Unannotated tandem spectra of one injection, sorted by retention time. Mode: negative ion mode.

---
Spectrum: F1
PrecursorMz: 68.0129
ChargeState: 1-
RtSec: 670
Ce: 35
mz_array: [50.0024, 51.2163, 51.6722, 56.6355, 60.0920, 63.5049, 65.9973, 68.0130]
intensity_array: [341, 18, 17, 17, 15, 14, 23, 1000]

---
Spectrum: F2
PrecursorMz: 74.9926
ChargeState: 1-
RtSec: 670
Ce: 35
mz_array: [59.9661, 74.9926]
intensity_array: [10, 1000]

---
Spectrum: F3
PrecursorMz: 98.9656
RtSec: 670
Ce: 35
mz_array: [64.8148, 70.0659, 86.2380]
intensity_array: [923, 1000, 914]

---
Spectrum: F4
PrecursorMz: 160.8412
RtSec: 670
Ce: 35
mz_array: [61.9872, 160.8414]
intensity_array: [15, 1000]

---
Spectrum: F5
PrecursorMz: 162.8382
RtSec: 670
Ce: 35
mz_array: [162.8383]
intensity_array: [1000]

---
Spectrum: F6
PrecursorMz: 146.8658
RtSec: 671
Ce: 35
mz_array: [61.9871, 103.8682, 105.0447, 129.0181, 146.8659]
intensity_array: [6, 5, 8, 5, 1000]

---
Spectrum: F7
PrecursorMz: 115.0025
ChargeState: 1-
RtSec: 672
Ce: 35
mz_array: [59.0127, 71.0126, 71.0490, 73.0395, 115.0024]
intensity_array: [51, 1000, 65, 31, 95]

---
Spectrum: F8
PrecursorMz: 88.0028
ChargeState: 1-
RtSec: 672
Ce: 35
mz_array: [55.5936, 57.3051, 58.5189, 60.4457, 65.5931, 65.6164, 65.6227, 65.7452, 65.7820, 68.5685, 71.3386, 81.4866, 88.0029]
intensity_array: [125, 109, 116, 108, 126, 128, 131, 126, 162, 139, 142, 111, 1000]

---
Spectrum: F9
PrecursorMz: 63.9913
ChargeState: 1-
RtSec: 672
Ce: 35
mz_array: [63.9613, 63.9914]
intensity_array: [16, 1000]

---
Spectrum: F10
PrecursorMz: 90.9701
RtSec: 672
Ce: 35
mz_array: [50.0024, 59.9661, 74.9896, 90.9702]
intensity_array: [31, 10, 92, 1000]

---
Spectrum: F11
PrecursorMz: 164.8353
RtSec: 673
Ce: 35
mz_array: [82.0400, 90.9701, 121.0285, 149.0090, 164.8356]
intensity_array: [9, 6, 38, 9, 1000]

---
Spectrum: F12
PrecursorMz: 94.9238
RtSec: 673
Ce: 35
mz_array: [76.9689, 94.9240]
intensity_array: [1000, 49]

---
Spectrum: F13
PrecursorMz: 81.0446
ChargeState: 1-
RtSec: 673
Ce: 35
mz_array: [64.0181, 65.0133, 81.0446]
intensity_array: [56, 215, 1000]

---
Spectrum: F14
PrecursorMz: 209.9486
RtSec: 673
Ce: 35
mz_array: [61.9872, 141.0006, 156.0117, 209.9487]
intensity_array: [1000, 30, 18, 470]

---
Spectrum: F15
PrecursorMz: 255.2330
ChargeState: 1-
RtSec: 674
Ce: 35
mz_array: [144.8689, 219.0774, 219.0904, 219.8452, 255.2330]
intensity_array: [27, 12, 7, 107, 1000]

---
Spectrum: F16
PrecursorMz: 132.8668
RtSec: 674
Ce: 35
mz_array: [65.0133, 74.9926, 91.0288, 93.0002, 106.0400, 132.8669]
intensity_array: [9, 10, 9, 20, 7, 1000]

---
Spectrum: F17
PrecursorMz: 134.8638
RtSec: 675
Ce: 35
mz_array: [99.9247, 134.8644]
intensity_array: [6, 1000]

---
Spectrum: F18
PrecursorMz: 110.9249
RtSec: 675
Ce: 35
mz_array: [68.0130, 100.1377, 110.9249]
intensity_array: [47, 32, 1000]

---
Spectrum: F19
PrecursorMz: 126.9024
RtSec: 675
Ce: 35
mz_array: [81.0546, 85.0282, 93.9724, 126.9029]
intensity_array: [56, 56, 59, 1000]

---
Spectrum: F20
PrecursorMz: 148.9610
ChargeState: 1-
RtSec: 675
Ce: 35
mz_array: [58.9132, 74.9926, 75.9933, 90.9322, 90.9702, 104.8749, 105.8614, 106.0399, 124.9605, 148.9610]
intensity_array: [8, 664, 13, 12, 20, 10, 10, 17, 9, 1000]

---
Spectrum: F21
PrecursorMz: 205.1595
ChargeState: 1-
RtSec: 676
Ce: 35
mz_array: [78.9176, 138.9135, 146.8658, 148.9610, 164.9329, 189.1283, 205.1594]
intensity_array: [14, 6, 11, 7, 6, 6, 1000]

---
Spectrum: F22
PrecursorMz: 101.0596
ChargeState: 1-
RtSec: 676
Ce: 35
mz_array: [56.9946, 57.0333, 58.0287, 60.9919, 74.9926, 95.9313, 98.0941, 101.0597]
intensity_array: [206, 111, 168, 83, 518, 63, 73, 1000]

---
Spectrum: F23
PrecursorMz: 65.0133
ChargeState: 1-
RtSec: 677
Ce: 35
mz_array: [64.0055, 64.9691, 64.9885, 65.0133]
intensity_array: [21, 10, 8, 1000]

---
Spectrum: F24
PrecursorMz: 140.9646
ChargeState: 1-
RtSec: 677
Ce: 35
mz_array: [63.9613, 74.9926, 75.9935, 93.0335, 97.0394, 128.9148, 140.9646]
intensity_array: [54, 1000, 25, 11, 13, 10, 17]

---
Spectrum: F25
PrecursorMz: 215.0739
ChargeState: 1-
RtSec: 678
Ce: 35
mz_array: [65.9570, 66.9649, 74.9926, 92.0493, 93.0527, 138.0386, 139.0421, 142.9964, 144.0000, 144.0081, 147.0999, 148.9610, 149.1157, 159.0109, 174.9405, 188.9539, 192.9513, 215.0738]
intensity_array: [114, 211, 40, 24, 34, 33, 21, 35, 47, 54, 74, 469, 146, 23, 118, 39, 79, 1000]

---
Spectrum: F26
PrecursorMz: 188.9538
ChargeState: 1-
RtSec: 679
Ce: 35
mz_array: [56.9946, 65.0133, 74.9927, 90.9703, 106.0401, 127.0756, 132.9833, 135.0553, 143.0706, 143.8641, 147.0668, 148.9611, 149.9620, 160.9790, 161.8752, 162.0668, 174.9406, 188.9540]
intensity_array: [27, 11, 155, 65, 13, 21, 63, 10, 15, 14, 23, 1000, 23, 12, 17, 11, 89, 121]

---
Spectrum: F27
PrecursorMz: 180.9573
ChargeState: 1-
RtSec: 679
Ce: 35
mz_array: [61.9872, 74.9926, 75.9935, 76.9970, 78.9177, 78.9578, 80.9156, 89.9285, 106.9892, 128.1125, 140.9646, 156.9838, 158.9753, 160.0267, 180.9573]
intensity_array: [15, 1000, 24, 15, 12, 48, 56, 12, 28, 12, 430, 20, 172, 11, 25]

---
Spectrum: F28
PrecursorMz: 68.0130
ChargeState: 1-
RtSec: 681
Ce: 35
mz_array: [50.0024, 51.0382, 52.1835, 53.0992, 65.9973, 68.0130]
intensity_array: [365, 13, 14, 13, 31, 1000]

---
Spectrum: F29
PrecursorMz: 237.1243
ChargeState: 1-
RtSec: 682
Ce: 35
mz_array: [58.0325, 73.0433, 74.9928, 78.9579, 120.9536, 131.9307, 136.8728, 136.9487, 178.9593, 192.9757, 193.1343, 205.1276, 207.8128, 210.0778, 222.9240, 226.9393, 226.9711, 237.1244]
intensity_array: [24, 22, 118, 70, 96, 24, 25, 61, 39, 107, 65, 23, 24, 31, 38, 38, 26, 1000]

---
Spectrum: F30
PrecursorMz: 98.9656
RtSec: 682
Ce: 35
mz_array: [58.0356]
intensity_array: [1000]

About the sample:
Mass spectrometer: Q Exactive
Latitude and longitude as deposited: 48.15 N, 123.01 W
Method: HILIC negative mode DDA
Time: 6 hours
Material: marine particulate matter on filter
Dose: 90 nM
Setting: Puget Sound seawater, 8 m depth, summer
Treatment: 13C7,15N-labelled homarine
Dataset: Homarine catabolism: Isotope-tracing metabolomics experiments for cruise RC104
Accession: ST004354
